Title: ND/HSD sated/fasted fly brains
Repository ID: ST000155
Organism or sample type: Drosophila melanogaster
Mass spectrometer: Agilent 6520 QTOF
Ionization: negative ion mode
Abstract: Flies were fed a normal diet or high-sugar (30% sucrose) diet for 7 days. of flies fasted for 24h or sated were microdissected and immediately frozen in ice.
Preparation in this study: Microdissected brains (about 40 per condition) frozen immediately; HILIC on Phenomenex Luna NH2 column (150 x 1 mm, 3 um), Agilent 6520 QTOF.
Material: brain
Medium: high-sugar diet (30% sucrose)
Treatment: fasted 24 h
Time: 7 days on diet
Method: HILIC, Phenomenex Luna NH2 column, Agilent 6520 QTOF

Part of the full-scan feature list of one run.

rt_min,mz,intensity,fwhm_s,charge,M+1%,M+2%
14.83,156.984,7.8e2,9,-,-,-
14.85,310.897,1.4e3,8,-,-,-
14.85,192.956,7.2e2,31,-,-,-
14.85,233.042,6.4e2,14,-,-,-
14.86,366.886,6.8e2,27,-,-,-
14.88,254.962,1.6e3,8,-,-,-
14.88,325.020,7.0e2,28,-,-,-
14.91,270.928,9.5e2,19,-,-,-
14.93,325.016,8.1e2,9,-,-,-
14.93,253.020,6.5e2,25,-,-,-
14.95,255.236,1.4e3,8,-,-,-
14.95,283.263,8.9e2,77,-,-,-
15.00,192.955,7.3e2,9,-,-,-
15.03,186.973,6.9e2,35,-,-,-
15.05,121.030,6.9e2,40,-,-,-
15.06,198.959,6.7e2,13,-,-,-
15.08,274.878,6.5e2,8,-,-,-
15.13,270.931,1.1e3,6,-,-,-
15.13,968.005,8.9e2,15,-,-,-
15.13,983.990,7.3e2,8,-,-,-
15.13,195.083,7.0e2,10,-,-,-
15.15,234.922,1.9e3,66,-,-,-
15.15,193.046,6.6e2,13,-,-,-
15.16,827.225,9.8e2,13,-,-,-
15.18,352.859,8.8e2,7,-,-,-
15.20,156.945,1.7e3,12,-,-,-
15.20,233.046,6.6e2,15,-,-,-
15.21,176.047,7.6e2,9,-,-,-
15.23,255.233,1.6e3,135,-,-,-
15.23,287.911,6.4e2,43,-,-,-
15.25,254.959,1.4e3,32,-,-,-
15.26,370.866,9.7e2,39,-,-,-
15.26,285.098,6.9e2,6,-,-,-
15.28,208.934,1.8e3,46,-,-,-
15.30,270.881,1.4e3,21,-,-,-
15.30,325.017,8.2e2,28,-,-,-
15.30,335.903,7.0e2,20,-,-,-
15.31,270.927,8.5e2,7,-,-,-
15.31,366.881,8.2e2,8,-,-,-
15.31,330.901,6.8e2,45,-,-,-
15.33,196.903,8.4e2,14,-,-,-
15.35,294.889,9.0e2,45,-,-,-
15.35,188.902,8.4e2,10,-,-,-
15.35,311.902,6.6e2,37,-,-,-
15.36,115.075,6.8e2,85,-,-,-
15.38,293.890,8.3e2,37,-,-,-
15.40,968.001,8.9e2,79,-,-,-
15.40,140.937,7.2e2,54,-,-,-
15.43,364.888,1.3e3,59,-,-,-
15.46,214.916,1.2e3,14,-,-,-
15.46,212.911,7.9e2,46,-,-,-
15.46,233.041,7.7e2,8,-,-,-
15.48,248.869,9.2e2,17,-,-,-
15.50,270.930,9.2e2,13,-,-,-
15.50,293.891,8.3e2,13,-,-,-
15.50,192.953,6.6e2,15,-,-,-
15.51,274.883,9.4e2,7,-,-,-
15.51,143.109,8.8e2,13,-,-,-
15.58,208.068,7.5e2,45,-,-,-
15.63,352.857,1.1e3,34,-,-,-
15.63,134.970,7.3e2,5,-,-,-
15.65,247.047,6.9e2,7,-,-,-
15.70,343.953,9.3e2,15,-,-,-
15.70,396.864,8.3e2,53,-,-,-
15.70,275.950,7.9e2,13,-,-,-
15.71,303.928,7.9e2,18,-,-,-
15.73,209.977,1.5e3,13,-,-,-
15.73,461.951,9.1e2,5,-,-,-
15.73,384.969,7.1e2,13,-,-,-
15.75,325.007,1.2e3,8,-,-,-
15.76,362.960,9.4e2,9,-,-,-
15.78,114.020,1.5e3,15,-,-,-
15.78,71.014,1.1e3,14,-,-,-
15.80,156.943,1.0e3,6,-,-,-
15.80,167.021,6.9e2,12,-,-,-
15.83,88.041,1.4e3,16,-,-,-
15.86,317.039,1.1e3,17,-,-,-
15.88,301.063,1.2e3,13,-,-,-
15.90,301.066,1.7e3,7,-,-,-
15.91,397.986,1.9e3,13,-,-,-
15.91,331.055,1.0e3,11,-,-,-
15.95,223.994,6.5e2,16,-,-,-
15.96,562.035,1.5e3,12,-,-,-
15.98,983.989,6.9e2,7,-,-,-
15.98,301.970,6.8e2,9,-,-,-
16.01,192.953,7.6e2,16,-,-,-
16.05,706.998,6.4e2,10,-,-,-
16.11,352.856,8.1e2,11,-,-,-
16.13,984.001,8.2e2,9,-,-,-
16.13,152.935,6.7e2,5,-,-,-
16.15,176.979,7.2e2,13,-,-,-
16.16,176.982,9.4e2,29,-,-,-
16.16,131.081,8.7e2,17,-,-,-
16.16,147.047,8.1e2,8,-,-,-
16.18,150.940,9.4e2,37,-,-,-
16.18,192.953,7.1e2,17,-,-,-
16.18,253.017,6.6e2,38,-,-,-
16.20,138.940,2.0e3,91,-,-,-
16.20,396.861,1.0e3,13,-,-,-
16.20,247.043,8.1e2,29,-,-,-
16.21,294.889,1.0e3,11,-,-,-
16.23,312.901,6.7e2,17,-,-,-
16.25,188.903,1.6e3,25,-,-,-
16.25,212.908,1.0e3,8,-,-,-
16.25,283.266,9.8e2,12,-,-,-
16.25,208.069,6.4e2,10,-,-,-
16.28,270.881,1.6e3,31,-,-,-
16.31,198.956,6.6e2,19,-,-,-
16.35,212.910,1.0e3,53,-,-,-
16.36,257.922,8.5e2,14,-,-,-
16.36,152.932,7.4e2,18,-,-,-
16.40,220.886,1.8e3,60,-,-,-
16.40,60.994,9.1e2,23,-,-,-
16.40,174.058,8.3e2,21,-,-,-
16.40,98.952,8.1e2,48,-,-,-
16.40,165.019,6.7e2,22,-,-,-
16.40,311.904,6.4e2,7,-,-,-
16.41,366.885,9.0e2,38,-,-,-
16.41,217.002,8.9e2,40,-,-,-
16.41,137.936,7.2e2,21,-,-,-
16.43,190.899,9.5e2,9,-,-,-
16.43,283.263,9.3e2,35,-,-,-
16.45,192.953,8.8e2,18,-,-,-
16.45,270.929,8.4e2,22,-,-,-
16.46,269.065,1.3e3,15,-,-,-
16.46,134.934,6.8e2,19,-,-,-
16.48,131.082,7.2e2,9,-,-,-
16.51,171.136,7.0e2,20,-,-,-
16.53,156.944,1.9e3,69,-,-,-
16.53,236.861,1.2e3,37,-,-,-
16.53,140.937,8.7e2,50,-,-,-
16.53,335.899,6.4e2,46,-,-,-
16.56,150.939,1.3e3,45,-,-,-
16.56,249.022,9.3e2,22,-,-,-
16.58,192.949,7.6e2,20,-,-,-
16.60,156.984,7.3e2,10,-,-,-
16.60,270.928,6.8e2,6,-,-,-
16.61,247.039,1.0e3,9,-,-,-
16.61,308.836,7.1e2,44,-,-,-
16.63,294.887,1.2e3,29,-,-,-
16.63,196.904,1.2e3,13,-,-,-
16.63,186.973,7.1e2,35,-,-,-
16.65,956.974,1.4e3,368,-,-,-
16.65,983.995,1.2e3,49,-,-,-
16.65,1034.990,1.1e3,72,-,-,-
16.65,152.931,6.7e2,26,-,-,-
16.66,188.903,1.5e3,49,-,-,-
16.68,248.870,1.3e3,69,-,-,-
16.70,143.107,1.1e3,49,-,-,-
16.70,194.901,8.2e2,24,-,-,-
16.70,198.951,6.5e2,15,-,-,-
16.71,325.019,8.3e2,23,-,-,-
16.71,247.046,7.9e2,5,-,-,-
16.75,257.925,6.7e2,8,-,-,-
16.80,366.884,9.3e2,19,-,-,-
16.80,233.044,7.3e2,12,-,-,-
16.81,807.989,6.8e2,39,-,-,-
16.85,270.880,1.9e3,74,-,-,-
16.85,94.981,7.9e2,26,-,-,-
16.88,270.931,7.6e2,12,-,-,-
16.88,253.021,6.5e2,18,-,-,-
16.90,255.039,8.9e2,13,-,-,-
16.91,442.867,1.1e3,26,-,-,-
16.91,325.015,8.5e2,7,-,-,-
16.93,194.935,1.3e3,17,-,-,-
16.93,171.138,9.6e2,32,-,-,-
16.95,257.922,6.7e2,4,-,-,-
16.95,272.880,6.6e2,7,-,-,-
16.95,165.021,6.5e2,17,-,-,-
16.96,691.975,1.3e3,59,-,-,-
16.96,967.997,8.3e2,11,-,-,-
17.00,212.912,1.1e3,36,-,-,-
17.00,194.902,7.4e2,10,-,-,-
17.00,192.953,6.8e2,19,-,-,-
17.00,176.928,6.5e2,12,-,-,-
17.03,134.971,7.1e2,17,-,-,-
17.05,176.045,9.0e2,54,-,-,-
17.06,296.087,9.1e2,12,-,-,-
17.06,474.840,7.3e2,26,-,-,-
17.08,247.042,1.0e3,22,-,-,-
17.08,236.861,6.8e2,21,-,-,-
17.08,235.181,6.7e2,33,-,-,-
17.10,366.888,1.0e3,17,-,-,-
17.10,308.837,6.9e2,28,-,-,-
17.15,312.059,1.7e3,10,-,-,-
17.15,152.932,7.7e2,27,-,-,-
17.15,268.900,7.4e2,6,-,-,-
17.16,287.911,1.2e3,42,-,-,-
17.16,311.901,9.7e2,35,-,-,-
17.16,337.897,9.5e2,35,-,-,-
17.16,346.881,7.0e2,16,-,-,-
17.20,283.261,6.8e2,8,-,-,-
17.21,194.938,1.5e3,14,-,-,-
17.25,150.940,1.3e3,18,-,-,-
17.25,171.140,7.4e2,16,-,-,-
17.25,233.056,7.2e2,8,-,-,-
17.26,156.946,1.8e3,111,-,-,-
17.28,214.914,1.6e3,13,-,-,-
17.28,325.019,9.4e2,22,-,-,-
17.28,220.886,9.4e2,27,-,-,-
17.30,140.012,1.8e3,14,-,-,-
17.30,311.899,9.0e2,11,-,-,-
17.33,372.865,8.7e2,11,-,-,-
17.36,208.069,6.5e2,11,-,-,-
17.38,249.027,6.8e2,5,-,-,-
17.40,325.015,8.7e2,8,-,-,-
17.41,143.107,1.1e3,12,-,-,-
17.41,268.899,7.5e2,17,-,-,-
17.43,293.891,1.9e3,10,-,-,-
17.45,313.925,7.8e2,12,-,-,-
17.45,346.877,7.3e2,21,-,-,-
17.45,257.922,7.2e2,9,-,-,-
17.46,248.872,8.1e2,9,-,-,-
17.51,444.865,6.6e2,34,-,-,-
17.55,1034.995,9.2e2,22,-,-,-
17.55,259.921,8.2e2,35,-,-,-
17.56,372.863,6.8e2,20,-,-,-
17.56,198.955,6.7e2,10,-,-,-
17.58,397.864,9.1e2,28,-,-,-
17.58,1034.989,8.0e2,50,-,-,-
17.60,534.810,7.0e2,18,-,-,-
17.65,192.902,1.5e3,42,-,-,-
17.68,196.905,1.4e3,67,-,-,-
17.68,194.901,8.1e2,13,-,-,-
17.70,194.939,1.5e3,47,-,-,-
17.70,365.893,8.5e2,10,-,-,-
17.70,186.974,7.2e2,14,-,-,-
17.73,270.883,1.6e3,24,-,-,-
17.73,270.929,6.8e2,19,-,-,-
17.75,274.880,1.6e3,76,-,-,-
17.78,258.037,6.7e2,9,-,-,-
17.80,287.911,1.9e3,25,-,-,-
17.80,294.890,1.7e3,66,-,-,-
17.83,289.912,8.8e2,21,-,-,-
17.83,220.887,6.6e2,26,-,-,-
17.85,194.934,1.3e3,13,-,-,-
17.85,259.923,6.7e2,22,-,-,-
17.86,444.861,8.3e2,21,-,-,-
17.86,209.934,8.0e2,17,-,-,-
17.88,289.907,7.9e2,44,-,-,-
17.90,268.900,8.1e2,61,-,-,-
17.93,338.899,1.5e3,16,-,-,-
17.93,257.922,7.6e2,8,-,-,-
17.95,430.835,1.2e3,36,-,-,-
17.96,442.866,1.4e3,78,1,28,48
17.98,173.100,9.6e2,8,-,-,-
17.98,176.980,7.1e2,11,-,-,-
18.01,214.914,2.0e3,82,-,-,-
18.01,412.821,1.3e3,11,-,-,-
18.03,290.905,7.8e2,27,-,-,-
18.08,311.902,1.4e3,87,-,-,-
18.11,138.939,1.1e3,34,-,-,-
18.11,536.804,7.6e2,14,-,-,-
18.13,274.879,1.7e3,15,-,-,-
18.13,270.888,1.4e3,11,-,-,-
18.13,289.910,1.0e3,19,-,-,-
18.13,257.923,8.7e2,12,-,-,-
18.13,272.882,6.4e2,21,-,-,-
18.15,274.881,1.8e3,42,-,-,-
18.16,490.801,8.8e2,47,-,-,-
18.16,444.861,6.6e2,25,-,-,-
18.16,270.932,6.5e2,8,-,-,-
18.18,196.904,1.3e3,48,-,-,-
18.18,691.975,1.2e3,10,-,-,-
18.18,176.045,9.2e2,7,-,-,-
18.18,143.108,9.1e2,28,-,-,-
18.18,233.062,7.3e2,10,-,-,-
18.20,248.975,1.2e3,16,-,-,-
18.20,354.859,8.9e2,13,-,-,-
18.20,372.866,8.0e2,47,-,-,-
18.25,983.990,7.0e2,13,-,-,-
18.25,176.930,6.6e2,19,-,-,-
18.26,152.931,6.7e2,39,-,-,-
18.30,353.857,8.4e2,7,-,-,-
18.31,371.867,1.2e3,24,-,-,-
18.31,270.882,9.8e2,9,-,-,-
18.31,257.927,8.6e2,6,-,-,-
18.35,473.848,1.2e3,9,-,-,-
18.40,289.908,9.2e2,23,-,-,-
18.40,239.018,6.7e2,15,-,-,-
18.43,287.912,1.8e3,54,-,-,-
18.45,171.137,6.8e2,10,-,-,-
18.48,272.089,9.3e2,23,-,-,-
18.48,208.068,7.2e2,43,-,-,-
18.48,176.929,6.4e2,15,-,-,-
18.50,260.919,6.4e2,56,-,-,-
18.51,983.993,1.0e3,15,-,-,-
18.55,194.937,1.7e3,18,-,-,-
18.56,308.076,1.4e3,17,-,-,-
18.56,321.090,9.4e2,24,-,-,-
18.58,458.832,8.2e2,13,-,-,-
18.58,283.263,7.4e2,29,-,-,-
18.60,150.935,1.3e3,25,-,-,-
18.63,338.066,7.1e2,16,-,-,-
18.65,312.903,1.6e3,38,1,28,-
18.65,257.925,1.4e3,27,-,-,-
18.65,413.875,7.6e2,9,-,-,-
18.68,196.906,1.0e3,16,-,-,-
18.68,519.843,8.2e2,9,-,-,-
18.70,259.921,9.9e2,35,-,-,-
18.70,296.039,9.0e2,7,-,-,-
18.70,270.885,8.7e2,21,-,-,-
18.70,318.887,8.3e2,37,-,-,-
18.70,98.952,6.7e2,62,-,-,-
18.71,518.849,2.0e3,20,-,-,-
18.71,293.890,1.9e3,36,-,-,-
18.73,440.872,1.6e3,52,-,-,-
18.73,430.835,1.3e3,38,-,-,-
18.73,594.777,1.2e3,17,1,54,-
18.73,638.783,1.2e3,12,-,-,-
18.73,533.812,1.1e3,15,-,-,-
18.73,490.799,1.1e3,15,-,-,-
18.73,612.784,9.0e2,19,-,-,-
18.75,552.817,1.5e3,17,1,42,-
18.75,500.837,1.1e3,31,1,44,-
18.75,656.790,1.0e3,16,-,-,-
18.75,413.823,7.7e2,23,-,-,-
18.75,416.872,7.6e2,17,-,-,-
18.75,333.025,7.5e2,6,-,-,-
18.76,164.011,1.9e3,6,-,-,-
18.76,255.233,1.3e3,47,-,-,-
18.76,376.135,1.1e3,6,-,-,-
18.76,577.820,1.1e3,12,-,-,-
18.76,313.053,9.6e2,6,-,-,-
18.76,517.851,9.3e2,27,-,-,-
18.76,519.849,7.2e2,33,-,-,-
18.76,502.998,7.2e2,6,-,-,-
18.76,315.041,6.4e2,5,-,-,-
18.78,1041.041,1.4e3,142,-,-,-
18.78,366.986,1.0e3,9,-,-,-
18.78,194.903,1.0e3,11,-,-,-
18.78,137.937,7.7e2,19,-,-,-
18.80,144.066,1.5e3,7,-,-,-
18.80,198.954,7.2e2,70,-,-,-
18.81,425.982,9.3e2,9,-,-,-
18.83,128.034,1.2e3,9,-,-,-
18.85,504.074,9.8e2,7,-,-,-
18.85,186.973,7.9e2,32,-,-,-
18.86,305.081,1.1e3,6,-,-,-
18.86,70.030,7.9e2,9,-,-,-
18.88,59.015,1.8e3,11,-,-,-
18.88,71.015,1.5e3,10,-,-,-
18.88,369.988,1.2e3,7,-,-,-
18.88,58.031,9.7e2,8,-,-,-
18.88,387.042,9.5e2,6,-,-,-
18.90,270.879,9.8e2,12,-,-,-
18.90,374.002,6.9e2,8,-,-,-
18.91,272.880,7.4e2,14,-,-,-
18.93,300.048,7.5e2,5,-,-,-
18.95,194.939,1.9e3,24,-,-,-
19.01,503.974,1.1e3,4,-,-,-
19.01,358.894,7.6e2,6,-,-,-
19.03,354.873,6.8e2,5,-,-,-
19.05,173.115,7.0e2,9,-,-,-
19.05,517.862,6.9e2,9,-,-,-
19.06,534.821,1.1e3,6,-,-,-
19.06,466.956,8.7e2,7,-,-,-
19.08,233.935,1.4e3,10,-,-,-
19.08,136.034,1.3e3,8,-,-,-
19.08,157.133,1.1e3,10,-,-,-
19.08,132.946,1.1e3,10,-,-,-
19.08,187.110,9.5e2,5,-,-,-
19.08,98.961,7.8e2,10,-,-,-
19.10,74.033,1.6e3,10,-,-,-
19.10,135.040,1.6e3,7,-,-,-
19.10,396.961,1.6e3,10,-,-,-
19.10,176.938,8.2e2,12,-,-,-
19.10,320.989,7.4e2,9,-,-,-
19.10,519.860,7.0e2,11,-,-,-
19.11,395.880,1.5e3,8,-,-,-
19.11,370.880,1.3e3,8,-,-,-
19.11,388.980,7.4e2,19,-,-,-
19.13,248.983,1.8e3,9,-,-,-
19.13,122.042,9.3e2,7,-,-,-
19.13,233.054,6.9e2,13,-,-,-
19.15,384.979,1.8e3,8,-,-,-
19.15,267.053,1.6e3,6,-,-,-
19.15,345.023,1.0e3,5,-,-,-
19.15,137.945,7.4e2,10,-,-,-
19.15,260.926,6.9e2,12,-,-,-
19.15,416.271,6.4e2,33,-,-,-
19.16,524.973,1.7e3,10,-,-,-
19.16,506.964,1.7e3,10,-,-,-
19.16,422.003,1.7e3,10,-,-,-
19.16,427.990,1.6e3,7,-,-,-
19.16,422.996,1.5e3,9,-,-,-
19.16,558.945,1.4e3,9,-,-,-
19.16,500.971,1.1e3,8,-,-,-
19.16,347.010,1.1e3,5,-,-,-
19.16,141.009,1.1e3,10,-,-,-
19.16,369.022,9.4e2,5,-,-,-
19.16,602.951,8.7e2,9,-,-,-
19.16,214.923,8.6e2,7,-,-,-
19.16,525.065,7.0e2,7,-,-,-
19.16,466.170,6.7e2,10,-,-,-
19.18,499.976,1.3e3,11,-,-,-
19.18,188.062,8.9e2,8,-,-,-
19.18,579.821,7.2e2,13,-,-,-
19.20,233.929,1.9e3,8,-,-,-
19.20,329.031,1.7e3,23,-,-,-
